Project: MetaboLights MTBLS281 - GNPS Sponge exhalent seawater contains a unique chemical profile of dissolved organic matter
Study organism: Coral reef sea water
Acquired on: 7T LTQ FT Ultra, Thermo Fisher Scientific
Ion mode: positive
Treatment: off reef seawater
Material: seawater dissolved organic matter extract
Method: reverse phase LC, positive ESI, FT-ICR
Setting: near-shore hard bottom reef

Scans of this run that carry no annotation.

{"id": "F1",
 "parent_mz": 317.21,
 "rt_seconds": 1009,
 "mz": [211.1347, 215.1566, 217.0414, 219.1706, 229.1653, 231.0345, 233.2000, 239.2398, 241.1607, 243.0573, 253.1392, 255.1160, 257.0225, 261.1181, 263.2054, 271.1591, 273.1892, 275.2237, 281.0806, 289.1706, 299.1410, 300.0586],
 "I": [2, 6, 3, 2, 2, 2, 3, 3, 3, 6, 7, 2, 9, 2, 4, 16, 3, 3, 15, 6, 100, 2]}

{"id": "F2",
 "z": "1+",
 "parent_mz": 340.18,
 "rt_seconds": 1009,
 "mz": [219.0693, 237.1584, 247.0834, 247.9944, 277.0778, 281.8985, 286.1131, 294.2128, 295.1483, 296.2038, 297.1425, 298.1741, 305.0743, 306.1642, 308.3613, 309.2837, 310.2973, 322.1589, 323.1206, 324.1576, 325.1844, 326.2197],
 "I": [3, 2, 2, 2, 2, 2, 1, 2, 9, 4, 3, 3, 3, 2, 2, 5, 5, 19, 32, 100, 58, 7]}

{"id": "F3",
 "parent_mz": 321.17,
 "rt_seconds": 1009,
 "mz": [181.0251, 195.0164, 197.1033, 207.1763, 221.2485, 231.1874, 235.0017, 237.2264, 243.2807, 247.2057, 257.0402, 259.1864, 261.2136, 263.1035, 275.1750, 277.2324, 279.3208, 285.1198, 289.1776, 293.1465, 303.1094, 304.2635],
 "I": [3, 3, 2, 3, 4, 4, 3, 3, 2, 3, 5, 4, 6, 3, 17, 7, 2, 17, 3, 5, 100, 3]}

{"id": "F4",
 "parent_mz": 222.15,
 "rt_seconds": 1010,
 "mz": [129.9774, 148.1313, 151.9244, 160.1979, 161.0756, 161.9614, 163.1386, 164.0384, 165.8862, 175.1321, 176.1019, 177.9863, 179.1073, 180.0139, 181.1158, 186.0277, 189.9127, 194.0753, 203.0849, 203.9832, 204.9809, 207.0924],
 "I": [3, 14, 2, 3, 2, 7, 5, 2, 5, 2, 15, 19, 2, 14, 5, 2, 9, 6, 8, 100, 13, 7]}

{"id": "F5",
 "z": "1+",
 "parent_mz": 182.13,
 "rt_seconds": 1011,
 "mz": [81.9437, 94.0343, 94.9986, 95.9689, 106.9735, 108.0122, 120.0859, 121.0521, 122.1257, 123.0600, 124.0990, 125.9941, 135.0035, 136.0770, 138.1170, 139.1457, 139.9535, 140.9344, 146.0424, 154.0364, 164.0323, 167.2178],
 "I": [2, 2, 6, 9, 5, 16, 3, 3, 9, 3, 6, 5, 9, 94, 4, 4, 12, 2, 19, 8, 100, 2]}

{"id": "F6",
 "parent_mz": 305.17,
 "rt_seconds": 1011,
 "mz": [159.2014, 205.0700, 207.0631, 217.1542, 221.0487, 227.1055, 229.1272, 231.0493, 241.1781, 243.0894, 245.1483, 247.1054, 249.0824, 251.0573, 259.1498, 261.0888, 263.1537, 269.0968, 277.1179, 286.2395, 287.0848, 288.0266],
 "I": [3, 18, 3, 3, 3, 5, 4, 6, 6, 6, 10, 10, 3, 3, 18, 8, 6, 15, 14, 6, 100, 4]}

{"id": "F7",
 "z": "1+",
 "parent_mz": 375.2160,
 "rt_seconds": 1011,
 "mz": [151.1516, 229.0443, 247.1424, 248.0488, 249.2858, 277.1353, 283.1584, 286.8572, 301.1027, 311.0349, 315.0858, 321.1562, 328.2801, 329.1275, 330.0030, 331.2418, 333.1003, 339.0241, 347.2442, 356.1440, 357.1302, 358.0990],
 "I": [2, 6, 3, 9, 3, 3, 2, 2, 5, 7, 7, 3, 6, 15, 2, 5, 3, 17, 3, 12, 100, 6]}

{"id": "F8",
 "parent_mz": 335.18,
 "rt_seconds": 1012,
 "mz": [205.0072, 207.0517, 217.1852, 219.1689, 233.1078, 257.1948, 259.2645, 263.1937, 271.2093, 273.2456, 275.0365, 277.0474, 281.2967, 289.1000, 290.0646, 291.3336, 299.0862, 303.0647, 305.2108, 307.0409, 317.1689, 318.1422],
 "I": [3, 3, 2, 2, 7, 5, 2, 3, 9, 4, 9, 2, 3, 19, 2, 4, 21, 3, 2, 3, 100, 6]}

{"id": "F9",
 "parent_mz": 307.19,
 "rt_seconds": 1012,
 "mz": [166.9493, 179.0389, 180.1661, 201.0288, 207.1232, 219.1381, 229.1129, 233.1325, 243.1254, 245.2100, 247.0652, 249.1759, 251.0239, 261.0930, 262.9866, 265.0916, 271.0868, 275.1049, 279.2280, 288.1541, 289.0769, 289.9353],
 "I": [3, 3, 3, 4, 3, 3, 3, 4, 4, 3, 9, 3, 5, 19, 4, 3, 16, 3, 3, 6, 100, 5]}

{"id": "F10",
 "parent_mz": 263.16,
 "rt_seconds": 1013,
 "mz": [137.0215, 146.9805, 149.0869, 153.1173, 157.1957, 159.0095, 160.9840, 175.1246, 179.1950, 185.2198, 189.0306, 193.2048, 199.1970, 201.1096, 203.0957, 207.0850, 217.0502, 219.1647, 221.1085, 227.1427, 235.1234, 245.1061],
 "I": [3, 5, 3, 3, 3, 3, 5, 7, 4, 7, 7, 3, 6, 4, 16, 10, 17, 6, 9, 10, 7, 100]}

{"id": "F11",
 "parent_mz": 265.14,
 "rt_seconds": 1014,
 "mz": [147.1245, 149.1093, 177.0965, 187.0245, 191.0602, 195.0132, 201.2126, 205.2374, 207.0969, 209.1184, 211.0629, 219.0045, 220.2039, 221.1244, 223.1359, 229.0914, 233.1713, 235.0951, 237.1008, 247.0770, 248.0079, 250.1701],
 "I": [2, 2, 3, 10, 2, 2, 4, 9, 4, 1, 2, 16, 2, 4, 5, 11, 2, 2, 5, 100, 3, 1]}

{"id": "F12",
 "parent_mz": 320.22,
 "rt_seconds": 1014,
 "mz": [201.1976, 215.1489, 225.1649, 231.0624, 234.2498, 243.1749, 246.1590, 258.2639, 260.1781, 261.2036, 264.1406, 266.0239, 274.1389, 275.1969, 277.2353, 278.1255, 284.2490, 285.0999, 288.1466, 292.1361, 302.1414, 303.0443],
 "I": [3, 5, 7, 33, 2, 27, 3, 4, 9, 7, 3, 2, 8, 5, 2, 4, 12, 4, 2, 5, 100, 13]}

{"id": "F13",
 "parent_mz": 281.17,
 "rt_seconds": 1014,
 "mz": [161.1448, 183.1435, 193.1293, 203.1624, 206.9782, 211.1044, 217.2498, 219.2226, 221.1292, 223.1644, 224.9917, 227.1512, 235.1190, 237.2138, 239.1376, 245.0495, 249.0603, 250.9662, 253.0687, 262.2995, 263.0950, 264.0645],
 "I": [2, 2, 3, 2, 3, 2, 2, 6, 10, 4, 5, 2, 11, 5, 4, 16, 4, 2, 7, 3, 100, 8]}

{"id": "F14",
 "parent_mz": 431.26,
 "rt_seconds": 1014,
 "mz": [261.2239, 303.0707, 313.0302, 331.2711, 335.1932, 343.1558, 350.8948, 367.1299, 368.2161, 369.2232, 371.2396, 372.2306, 373.1605, 385.1324, 386.1378, 387.1711, 389.2275, 395.2232, 403.2433, 412.3997, 413.1358, 414.0505],
 "I": [5, 7, 6, 3, 3, 5, 4, 6, 3, 4, 58, 15, 4, 18, 4, 8, 3, 21, 5, 6, 100, 6]}

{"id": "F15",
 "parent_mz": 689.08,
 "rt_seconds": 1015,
 "mz": [283.2365, 289.2934, 395.1206, 505.2163, 522.8202, 542.5189, 543.2179, 561.2135, 605.0584, 606.8907, 607.4336, 624.1688, 629.0367, 635.0569, 643.2275, 645.2238, 652.3986, 653.0402, 653.6285, 670.1218, 671.1168, 671.8730],
 "I": [9, 9, 7, 10, 9, 8, 12, 15, 11, 8, 8, 10, 8, 15, 8, 13, 23, 31, 8, 58, 100, 16]}

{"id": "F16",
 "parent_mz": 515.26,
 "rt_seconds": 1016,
 "mz": [269.1852, 357.0627, 369.1684, 377.2248, 387.1140, 388.1992, 420.0730, 435.2311, 443.1740, 451.2697, 452.8142, 453.3402, 454.9581, 461.1786, 461.9176, 469.0681, 469.9082, 471.3281, 478.5070, 479.1261, 497.0629, 498.0687],
 "I": [3, 3, 4, 3, 20, 4, 3, 4, 7, 10, 4, 3, 3, 7, 3, 9, 5, 11, 3, 24, 100, 10]}

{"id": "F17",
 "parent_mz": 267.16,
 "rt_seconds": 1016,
 "mz": [123.0282, 139.1572, 153.1165, 161.1894, 165.1213, 167.1971, 183.1374, 189.0780, 191.2002, 193.0614, 195.2076, 203.0766, 207.1554, 209.0658, 221.1356, 223.0095, 225.0575, 231.2260, 237.0922, 239.1399, 249.0136, 249.8834],
 "I": [4, 2, 2, 2, 3, 3, 2, 6, 2, 8, 2, 5, 11, 3, 13, 5, 9, 12, 4, 11, 100, 2]}

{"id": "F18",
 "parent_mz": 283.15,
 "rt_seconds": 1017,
 "mz": [95.0005, 124.9764, 134.0119, 159.0989, 160.9630, 181.1550, 195.2228, 204.9723, 209.1364, 211.1203, 213.0308, 223.0680, 225.2084, 227.1783, 237.0771, 239.2027, 247.1765, 251.2024, 255.1255, 264.2510, 265.1407, 266.0190],
 "I": [2, 5, 4, 2, 2, 3, 4, 29, 3, 5, 2, 100, 4, 4, 13, 3, 11, 2, 12, 5, 95, 9]}

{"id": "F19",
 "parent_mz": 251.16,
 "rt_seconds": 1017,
 "mz": [108.9392, 151.1547, 153.0650, 163.0733, 173.0703, 177.0352, 187.2182, 189.0909, 191.0551, 192.1448, 193.0614, 195.0242, 205.0690, 206.1188, 207.0967, 208.2176, 209.0897, 215.0804, 219.0670, 223.2400, 233.1048, 234.0761],
 "I": [3, 2, 2, 2, 5, 7, 7, 4, 25, 2, 7, 2, 17, 3, 7, 2, 6, 6, 4, 7, 100, 3]}

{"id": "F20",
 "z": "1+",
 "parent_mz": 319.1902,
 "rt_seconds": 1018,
 "mz": [157.0640, 199.1649, 205.0205, 226.9508, 231.0866, 233.1882, 239.1958, 243.2525, 245.0849, 248.8736, 255.2625, 257.1313, 259.0669, 260.9652, 273.1083, 275.1155, 277.0816, 283.1674, 286.9217, 289.0186, 291.1894, 301.1242],
 "I": [2, 2, 3, 4, 2, 3, 2, 2, 4, 2, 8, 4, 7, 2, 20, 5, 3, 18, 2, 2, 7, 100]}

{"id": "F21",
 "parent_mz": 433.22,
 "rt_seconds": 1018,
 "mz": [187.0892, 277.2747, 305.1109, 305.9906, 319.0658, 369.1678, 371.2703, 372.3217, 373.1920, 375.1791, 379.1734, 387.1826, 388.0858, 389.2388, 390.2701, 391.1876, 397.1516, 401.2779, 404.6944, 414.2946, 415.1003, 416.1257],
 "I": [2, 2, 4, 5, 2, 8, 5, 4, 11, 2, 3, 11, 6, 7, 2, 3, 22, 3, 3, 7, 100, 7]}

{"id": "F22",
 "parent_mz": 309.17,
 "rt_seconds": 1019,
 "mz": [181.0269, 188.9568, 213.1080, 221.1321, 227.1527, 231.0790, 233.1748, 245.2454, 247.0234, 249.1729, 251.1585, 253.0531, 263.0746, 265.1371, 267.2370, 273.0776, 277.0018, 279.0763, 281.1317, 290.1725, 291.1082, 292.0779],
 "I": [5, 3, 3, 3, 4, 4, 3, 3, 4, 7, 5, 3, 19, 5, 4, 19, 3, 3, 7, 11, 100, 9]}

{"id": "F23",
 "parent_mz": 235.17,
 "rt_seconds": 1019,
 "mz": [147.0593, 149.1581, 151.0593, 161.1285, 164.8918, 171.2004, 173.0274, 175.0362, 176.9232, 179.0495, 188.9765, 191.0866, 193.1082, 199.0744, 207.0422, 217.0669, 218.1170, 220.1078],
 "I": [2, 2, 1, 2, 1, 1, 3, 9, 3, 12, 8, 4, 5, 2, 5, 100, 3, 2]}

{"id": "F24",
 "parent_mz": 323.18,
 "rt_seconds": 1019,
 "mz": [181.2221, 190.9399, 205.2317, 217.0853, 223.0165, 233.2231, 237.1395, 251.1823, 259.2126, 261.2224, 263.1833, 265.2052, 269.1978, 277.2276, 278.1631, 279.1459, 287.1912, 293.0910, 295.1407, 302.0518, 305.0314, 306.0373],
 "I": [2, 2, 2, 4, 3, 2, 3, 3, 6, 3, 10, 3, 4, 15, 2, 4, 13, 3, 7, 2, 100, 3]}

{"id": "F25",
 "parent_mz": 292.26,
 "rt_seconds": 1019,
 "mz": [195.0116, 215.1446, 219.1190, 220.0787, 228.1443, 230.0999, 231.8802, 233.2277, 235.0958, 236.0544, 246.2026, 247.0949, 248.1212, 248.9684, 249.9808, 256.1089, 260.1854, 264.2964, 265.2913, 274.1023, 275.0291, 277.1791],
 "I": [3, 5, 100, 4, 4, 2, 8, 3, 2, 3, 19, 8, 15, 7, 6, 5, 5, 15, 3, 91, 19, 3]}

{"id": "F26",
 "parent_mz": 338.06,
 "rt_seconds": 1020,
 "mz": [151.0059, 157.0935, 175.0816, 192.0619, 193.0519, 207.1050, 210.1361, 211.0189, 235.0715, 257.2029, 275.1052, 278.2182, 292.1819, 293.1071, 294.0899, 301.1982, 302.1941, 303.2029, 319.1526, 320.0539, 321.1332, 324.1713],
 "I": [2, 4, 5, 2, 45, 3, 100, 65, 10, 2, 4, 3, 5, 14, 3, 3, 4, 4, 25, 30, 18, 8]}

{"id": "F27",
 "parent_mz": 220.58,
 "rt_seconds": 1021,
 "mz": [147.0949, 147.8933, 151.0277, 160.0733, 161.0799, 162.0671, 163.1762, 165.0317, 174.1483, 175.2181, 176.0899, 177.0460, 178.0881, 178.9790, 185.0280, 192.1040, 193.0173, 202.0726, 203.0059, 204.0250, 205.1654, 206.0520],
 "I": [10, 8, 11, 12, 24, 8, 14, 8, 21, 26, 10, 21, 26, 49, 10, 36, 35, 92, 100, 12, 13, 9]}

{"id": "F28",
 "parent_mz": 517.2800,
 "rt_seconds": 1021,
 "mz": [333.3319, 341.2925, 389.1932, 390.2836, 401.0013, 417.2145, 445.2059, 453.1057, 455.1905, 456.1944, 457.2934, 459.3367, 462.9690, 471.3992, 472.3059, 473.1849, 473.9732, 481.1123, 489.0055, 498.6025, 499.1755, 500.0692],
 "I": [3, 3, 14, 4, 3, 3, 5, 6, 4, 3, 4, 3, 4, 13, 6, 9, 5, 21, 4, 8, 100, 11]}

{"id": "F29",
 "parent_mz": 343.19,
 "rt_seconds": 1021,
 "mz": [124.9125, 142.9001, 199.0132, 216.1415, 225.0928, 241.1264, 243.0648, 261.2248, 263.0986, 269.0760, 279.1929, 281.0987, 283.0952, 285.1847, 297.2548, 299.1313, 307.0258, 311.2408, 315.0672, 324.0823, 325.1234, 326.1498],
 "I": [6, 8, 8, 2, 6, 2, 100, 4, 2, 3, 4, 2, 5, 4, 8, 11, 8, 3, 4, 3, 68, 6]}

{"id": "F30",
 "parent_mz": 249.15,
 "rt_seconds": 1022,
 "mz": [132.9131, 137.0614, 145.1282, 159.0094, 161.0058, 163.0930, 173.0841, 175.1187, 179.1800, 187.1235, 189.1880, 191.0565, 193.0256, 203.0900, 204.2144, 205.2234, 207.0478, 213.2077, 221.1671, 230.0804, 231.0542, 231.7474],
 "I": [2, 2, 2, 2, 3, 2, 9, 4, 2, 4, 15, 3, 6, 21, 2, 4, 8, 8, 8, 3, 100, 3]}

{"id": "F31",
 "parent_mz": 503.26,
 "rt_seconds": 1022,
 "mz": [357.3051, 375.0491, 375.9266, 377.2125, 384.9583, 387.2847, 429.0964, 431.2816, 439.1090, 440.0834, 443.2581, 449.0974, 457.2727, 459.0038, 461.5621, 467.1490, 468.0244, 471.1720, 473.2480, 475.2982, 485.0759, 486.4086],
 "I": [6, 10, 2, 3, 2, 4, 3, 2, 3, 2, 3, 4, 9, 7, 2, 23, 5, 3, 4, 2, 100, 6]}

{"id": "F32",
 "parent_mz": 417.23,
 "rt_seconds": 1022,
 "mz": [203.2543, 269.2764, 272.1487, 283.0509, 288.9959, 298.2433, 311.1134, 329.2688, 343.1513, 353.2035, 355.2095, 357.2096, 361.2332, 371.1948, 373.1976, 381.0571, 385.2538, 387.0203, 389.1420, 398.2758, 399.1353, 400.1081],
 "I": [3, 3, 5, 3, 4, 3, 4, 3, 3, 4, 3, 6, 4, 12, 7, 22, 6, 3, 5, 5, 100, 13]}

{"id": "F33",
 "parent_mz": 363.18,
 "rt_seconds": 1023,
 "mz": [217.2190, 225.1098, 233.2046, 235.0191, 257.1298, 259.0680, 270.9583, 281.2332, 289.0706, 291.1323, 299.1571, 301.1703, 303.1332, 309.2211, 317.1453, 318.1690, 319.1158, 327.1161, 335.2852, 344.1957, 345.1021, 346.1357],
 "I": [6, 2, 2, 5, 2, 2, 2, 3, 5, 2, 5, 4, 7, 4, 20, 5, 4, 19, 4, 8, 100, 4]}

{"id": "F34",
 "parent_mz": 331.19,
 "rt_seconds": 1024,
 "mz": [187.2177, 202.9588, 206.8476, 217.1077, 225.1468, 233.0950, 249.2144, 253.2375, 267.0668, 269.1270, 271.1332, 273.1702, 275.2341, 277.1527, 285.1541, 287.0880, 289.0861, 295.2722, 299.0011, 303.2226, 313.1009, 314.0268],
 "I": [3, 3, 3, 3, 2, 7, 3, 2, 6, 4, 5, 4, 3, 3, 21, 2, 3, 13, 5, 7, 100, 3]}

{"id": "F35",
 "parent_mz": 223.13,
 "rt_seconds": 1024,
 "mz": [85.0139, 108.9601, 110.9894, 125.0595, 135.0380, 139.0506, 149.0066, 161.0249, 163.1467, 165.0484, 167.0094, 177.0221, 177.9926, 179.0133, 180.1559, 181.0260, 182.0170, 187.2253, 195.1602, 205.0752, 205.9959, 208.1039],
 "I": [9, 4, 3, 4, 9, 35, 8, 3, 24, 16, 8, 28, 10, 4, 3, 17, 3, 3, 14, 100, 7, 4]}

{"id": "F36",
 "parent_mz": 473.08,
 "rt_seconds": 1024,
 "mz": [229.0545, 257.1283, 275.0135, 327.1880, 345.0583, 346.1923, 379.2678, 391.2420, 394.7828, 409.1801, 411.2652, 413.2652, 419.1120, 426.3691, 427.1953, 428.1539, 436.1248, 437.2832, 453.7979, 454.3138, 455.1350, 456.2148],
 "I": [3, 5, 6, 10, 17, 4, 4, 3, 2, 9, 4, 5, 8, 5, 13, 6, 9, 28, 5, 43, 100, 5]}

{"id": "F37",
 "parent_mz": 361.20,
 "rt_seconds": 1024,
 "mz": [203.2351, 215.1991, 233.1528, 234.2014, 241.0846, 259.2719, 268.2838, 269.1157, 287.2042, 297.0982, 301.1841, 303.0396, 307.1587, 315.0867, 317.0283, 319.2328, 325.1951, 329.1453, 333.3033, 342.1802, 343.1133, 344.2163],
 "I": [2, 2, 4, 2, 2, 3, 2, 3, 3, 10, 9, 4, 4, 13, 3, 2, 11, 2, 4, 3, 100, 5]}

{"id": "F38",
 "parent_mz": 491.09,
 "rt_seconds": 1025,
 "mz": [218.2036, 247.2892, 253.0475, 335.1956, 337.2187, 345.1311, 357.2531, 363.2451, 364.1278, 376.3252, 419.2033, 427.3069, 429.5219, 443.5058, 444.2365, 445.2420, 446.4843, 447.1756, 455.0779, 472.0148, 473.0190, 473.8291],
 "I": [2, 3, 2, 2, 3, 7, 2, 5, 3, 2, 2, 4, 5, 2, 2, 16, 3, 6, 18, 16, 100, 5]}

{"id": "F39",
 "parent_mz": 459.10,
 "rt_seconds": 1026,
 "mz": [149.0024, 209.1250, 249.2707, 277.2739, 295.1322, 296.2079, 313.0225, 314.2268, 331.2255, 332.0893, 333.1025, 395.1043, 399.1165, 401.2228, 405.1019, 413.1157, 414.0209, 415.1886, 423.1882, 431.2527, 440.1604, 441.1820],
 "I": [6, 5, 9, 6, 13, 8, 19, 7, 8, 5, 5, 8, 9, 7, 5, 30, 7, 10, 31, 6, 51, 100]}

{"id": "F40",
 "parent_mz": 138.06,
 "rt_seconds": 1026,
 "mz": [68.9353, 82.0519, 94.9191, 95.9204, 96.8877, 109.9694, 111.0906, 119.9098, 120.9229, 138.0631],
 "I": [5, 4, 1, 90, 19, 10, 5, 19, 7, 100]}

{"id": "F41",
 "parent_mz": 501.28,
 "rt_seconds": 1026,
 "mz": [263.2285, 315.3126, 373.1202, 374.1640, 384.8910, 397.2252, 409.1647, 421.1328, 437.1042, 438.1031, 439.0445, 441.1521, 443.1590, 453.8508, 455.1965, 456.0932, 457.1537, 465.1635, 468.7861, 469.3362, 483.1275, 484.1783],
 "I": [2, 3, 17, 2, 2, 2, 3, 4, 7, 2, 8, 5, 2, 2, 11, 4, 6, 21, 3, 2, 100, 13]}

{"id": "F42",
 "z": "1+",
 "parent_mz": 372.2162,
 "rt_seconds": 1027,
 "mz": [240.1582, 242.0021, 258.2125, 270.2169, 280.3238, 288.7625, 302.2284, 308.2376, 309.2678, 312.1938, 318.2304, 325.0668, 326.1474, 327.2191, 329.8953, 336.1895, 337.2310, 340.0423, 353.2527, 354.1640, 355.2008, 372.2164],
 "I": [3, 2, 2, 3, 2, 2, 2, 4, 3, 2, 5, 2, 6, 4, 2, 46, 3, 5, 7, 100, 12, 5]}

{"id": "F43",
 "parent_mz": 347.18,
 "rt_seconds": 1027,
 "mz": [143.8181, 199.0960, 208.9383, 241.2876, 263.2279, 265.2907, 267.1304, 273.1898, 283.1256, 285.2494, 287.1906, 289.2538, 293.1893, 301.2167, 302.1668, 303.1534, 305.0635, 311.1470, 314.9674, 319.1903, 329.0556, 330.0404],
 "I": [3, 2, 2, 2, 2, 4, 5, 4, 5, 5, 11, 3, 2, 20, 3, 5, 3, 16, 3, 3, 100, 5]}

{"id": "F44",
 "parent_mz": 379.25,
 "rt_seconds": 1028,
 "mz": [233.1229, 251.1022, 257.0850, 271.2926, 289.0837, 295.1406, 299.0228, 305.1912, 314.6815, 315.2604, 319.0723, 321.2297, 325.2492, 333.0611, 334.0722, 335.2620, 343.0597, 347.0775, 349.2505, 360.4212, 361.1212, 362.0243],
 "I": [4, 3, 2, 2, 2, 2, 2, 2, 2, 2, 5, 3, 4, 14, 3, 7, 22, 3, 3, 4, 100, 10]}

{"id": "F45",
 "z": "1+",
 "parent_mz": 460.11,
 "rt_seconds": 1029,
 "mz": [249.2806, 250.2212, 277.2050, 295.1475, 296.1891, 313.0705, 314.2115, 315.1196, 331.0069, 395.3623, 397.2377, 399.2940, 400.3525, 407.0892, 413.2648, 414.1425, 415.1914, 423.1645, 424.1495, 441.0914, 442.0910, 442.9879],
 "I": [7, 8, 8, 13, 23, 17, 21, 11, 7, 11, 6, 7, 6, 8, 12, 6, 20, 35, 14, 100, 75, 18]}

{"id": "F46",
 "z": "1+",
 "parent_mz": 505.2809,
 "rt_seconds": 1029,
 "mz": [208.8916, 359.2543, 377.2106, 378.1367, 395.1216, 415.1869, 423.2063, 433.2613, 441.2336, 442.3189, 443.1935, 445.1624, 451.3490, 459.1169, 459.8221, 460.4244, 461.3601, 469.1148, 470.4396, 477.1470, 487.0958, 488.1038],
 "I": [2, 3, 6, 2, 2, 3, 3, 3, 7, 2, 2, 4, 2, 14, 2, 3, 4, 28, 3, 6, 100, 6]}

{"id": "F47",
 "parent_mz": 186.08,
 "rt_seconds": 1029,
 "mz": [59.9067, 98.0710, 108.1351, 109.0367, 113.8809, 115.9367, 123.9201, 125.8803, 126.9727, 128.0079, 129.9273, 135.9570, 138.0405, 139.9038, 141.0376, 141.9910, 143.9859, 156.1527, 158.0132, 168.0209, 169.0270, 171.1328],
 "I": [2, 3, 2, 2, 2, 2, 4, 25, 3, 2, 2, 3, 2, 9, 3, 6, 18, 2, 4, 100, 5, 3]}

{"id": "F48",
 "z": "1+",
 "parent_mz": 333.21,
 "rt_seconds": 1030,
 "mz": [159.1032, 177.0933, 211.2348, 219.0479, 227.1226, 241.2985, 251.1573, 254.9839, 256.9496, 259.0862, 269.0969, 271.1915, 273.0630, 276.7753, 279.0792, 287.0847, 289.1631, 291.1283, 297.0829, 305.1218, 315.0420, 316.2389],
 "I": [4, 3, 2, 2, 2, 4, 3, 3, 2, 6, 7, 4, 8, 2, 3, 14, 4, 3, 17, 5, 100, 2]}

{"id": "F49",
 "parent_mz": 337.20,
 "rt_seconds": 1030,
 "mz": [151.0615, 173.1843, 181.0951, 191.0915, 208.9370, 233.0854, 235.1226, 237.1058, 245.1276, 255.1010, 259.1103, 273.0880, 277.0982, 283.2174, 287.2779, 291.1461, 293.1072, 301.1135, 305.1667, 309.2037, 319.0833, 320.1654],
 "I": [2, 2, 3, 2, 2, 2, 8, 2, 4, 2, 5, 4, 5, 3, 2, 12, 4, 22, 8, 6, 100, 3]}

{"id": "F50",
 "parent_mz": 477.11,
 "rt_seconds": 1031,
 "mz": [319.1120, 323.1035, 331.2898, 349.1855, 395.2417, 397.1886, 413.2440, 416.3166, 417.3553, 422.1769, 423.1178, 430.1324, 431.0783, 432.1360, 433.1961, 440.1293, 441.1715, 445.1877, 448.9904, 458.1654, 459.0280, 459.9594],
 "I": [3, 13, 3, 3, 5, 3, 7, 3, 5, 4, 4, 6, 19, 5, 3, 8, 26, 3, 3, 39, 100, 4]}

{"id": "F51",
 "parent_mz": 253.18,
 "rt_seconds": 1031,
 "mz": [124.9730, 136.9376, 147.0089, 167.0661, 175.0563, 179.1080, 191.2385, 193.2199, 194.2130, 195.0931, 197.0854, 206.9963, 209.0491, 211.0182, 216.9863, 220.8743, 223.0970, 225.1600, 232.8106, 234.2850, 235.0657, 236.0107],
 "I": [1, 2, 2, 4, 3, 2, 3, 8, 4, 6, 7, 13, 5, 6, 7, 1, 2, 7, 2, 3, 100, 3]}

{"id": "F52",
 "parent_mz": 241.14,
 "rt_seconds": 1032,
 "mz": [98.9781, 121.0232, 125.0526, 135.0311, 145.0883, 163.0144, 165.0409, 169.0379, 177.0168, 181.0406, 182.1231, 183.2118, 185.1206, 195.1088, 197.0510, 199.0303, 205.0683, 209.0853, 211.0753, 213.1340, 223.0406, 224.2646],
 "I": [2, 27, 4, 26, 4, 16, 3, 3, 7, 36, 2, 2, 4, 10, 6, 8, 60, 2, 3, 11, 100, 3]}

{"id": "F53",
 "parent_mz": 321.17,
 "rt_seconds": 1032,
 "mz": [175.1275, 207.2108, 219.1404, 221.1718, 229.1766, 233.2379, 235.2386, 238.9343, 257.1532, 259.2801, 261.1238, 263.0610, 265.1293, 273.1460, 275.0912, 276.1409, 277.1994, 285.3003, 289.0922, 293.1114, 303.0857, 304.1218],
 "I": [2, 4, 3, 6, 2, 2, 3, 3, 7, 5, 10, 4, 2, 3, 19, 2, 3, 17, 5, 7, 100, 3]}

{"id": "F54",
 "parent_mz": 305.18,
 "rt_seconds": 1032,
 "mz": [163.0339, 175.2160, 191.0657, 201.1081, 203.1314, 205.1197, 217.2090, 227.2283, 231.1822, 241.0405, 243.1559, 245.0269, 249.1708, 259.0956, 260.1385, 261.0589, 263.1134, 269.1204, 277.0131, 286.1586, 287.0601, 288.0314],
 "I": [3, 2, 4, 3, 3, 3, 4, 3, 6, 3, 4, 10, 3, 17, 3, 4, 6, 11, 6, 7, 100, 3]}

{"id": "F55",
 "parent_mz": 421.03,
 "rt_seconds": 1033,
 "mz": [199.0432, 227.0674, 236.7507, 251.2106, 253.0953, 265.0867, 276.1836, 293.0511, 294.1043, 357.2025, 361.2128, 374.1007, 375.2259, 376.1563, 377.2031, 384.2702, 385.1815, 389.2048, 393.0236, 402.2066, 403.1248, 404.2536],
 "I": [5, 34, 5, 29, 17, 32, 8, 70, 29, 15, 5, 3, 22, 11, 11, 7, 22, 4, 53, 35, 100, 4]}

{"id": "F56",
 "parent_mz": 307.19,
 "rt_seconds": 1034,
 "mz": [98.0356, 150.9025, 179.1063, 203.1726, 210.9250, 215.0238, 229.1912, 231.1636, 233.0659, 243.0474, 244.8851, 247.0432, 249.1478, 261.1552, 262.1891, 265.1761, 271.1045, 275.1123, 279.1539, 288.1290, 289.1340, 290.0763],
 "I": [2, 2, 2, 2, 2, 2, 2, 2, 4, 3, 4, 4, 2, 16, 3, 5, 16, 3, 5, 6, 100, 3]}

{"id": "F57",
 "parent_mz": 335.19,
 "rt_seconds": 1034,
 "mz": [149.1247, 207.0436, 215.1168, 239.1253, 243.1331, 247.2146, 253.2529, 257.2275, 263.1579, 271.2054, 273.1610, 275.0976, 276.9465, 281.1624, 289.1501, 290.1973, 291.0793, 299.1628, 303.1246, 307.1493, 317.0922, 318.2088],
 "I": [2, 7, 6, 3, 2, 2, 2, 5, 3, 8, 5, 7, 13, 3, 11, 3, 4, 22, 2, 4, 100, 3]}

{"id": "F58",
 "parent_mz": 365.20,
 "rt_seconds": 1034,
 "mz": [219.2325, 237.0876, 238.0966, 258.9956, 275.1647, 279.1544, 283.0611, 285.0389, 291.2047, 301.2340, 303.2826, 305.2002, 311.1292, 312.3341, 319.0529, 320.1458, 321.1028, 329.1956, 330.2040, 346.2698, 347.0979, 348.1451],
 "I": [4, 3, 5, 4, 3, 7, 3, 3, 3, 4, 4, 7, 5, 3, 19, 5, 3, 21, 4, 12, 100, 7]}

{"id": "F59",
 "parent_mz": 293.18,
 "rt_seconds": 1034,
 "mz": [164.9721, 173.1767, 191.0946, 217.0691, 219.1367, 220.1637, 229.2010, 231.0851, 233.0700, 235.1554, 237.0737, 247.1329, 249.1839, 251.0959, 257.0890, 261.0714, 263.2675, 265.1136, 274.0994, 275.0925, 275.9268, 278.0863],
 "I": [3, 3, 3, 3, 18, 4, 4, 4, 8, 3, 6, 15, 9, 14, 15, 9, 3, 10, 3, 100, 9, 3]}

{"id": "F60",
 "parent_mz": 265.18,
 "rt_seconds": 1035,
 "mz": [139.1557, 153.1571, 159.0512, 173.0380, 175.0054, 176.9429, 181.1543, 187.1081, 191.0478, 201.0996, 205.0799, 207.0168, 209.1878, 219.0860, 221.1208, 223.1205, 229.0622, 233.1346, 235.1882, 237.0624, 247.1247, 248.1662],
 "I": [2, 2, 2, 2, 2, 2, 2, 6, 3, 7, 78, 3, 4, 13, 5, 8, 8, 2, 3, 8, 100, 3]}

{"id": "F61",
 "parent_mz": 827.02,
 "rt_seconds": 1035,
 "mz": [384.1569, 399.2599, 420.1589, 431.2436, 457.3833, 525.6019, 546.3103, 564.2633, 569.0499, 654.2316, 658.1046, 674.9274, 699.3495, 702.0145, 768.2511, 781.0524, 781.9408, 783.3880, 785.3143, 790.4921, 808.2246, 809.2004],
 "I": [6, 5, 6, 7, 8, 10, 9, 6, 6, 8, 8, 7, 17, 9, 9, 12, 6, 8, 5, 14, 100, 33]}

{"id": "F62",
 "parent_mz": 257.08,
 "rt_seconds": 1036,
 "mz": [90.9051, 135.0463, 137.0677, 162.9588, 170.9554, 187.1877, 194.9862, 196.9894, 198.8872, 201.1242, 211.0645, 213.1734, 214.0247, 215.1238, 220.1274, 221.1695, 228.0900, 229.1563, 238.1184, 239.0775, 240.0839, 242.1346],
 "I": [17, 4, 3, 3, 3, 4, 5, 16, 5, 5, 9, 10, 4, 7, 3, 10, 4, 16, 12, 100, 4, 4]}

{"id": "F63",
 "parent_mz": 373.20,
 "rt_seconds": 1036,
 "mz": [243.1759, 255.0162, 287.2628, 291.0188, 295.2587, 299.1377, 303.2278, 309.2141, 310.0439, 311.3044, 313.1888, 319.0849, 327.0347, 328.2102, 328.9081, 330.2224, 337.0613, 341.0609, 345.3123, 354.2321, 355.1568, 356.0990],
 "I": [2, 3, 4, 4, 3, 5, 2, 8, 3, 5, 5, 3, 21, 5, 4, 4, 15, 3, 5, 16, 100, 5]}
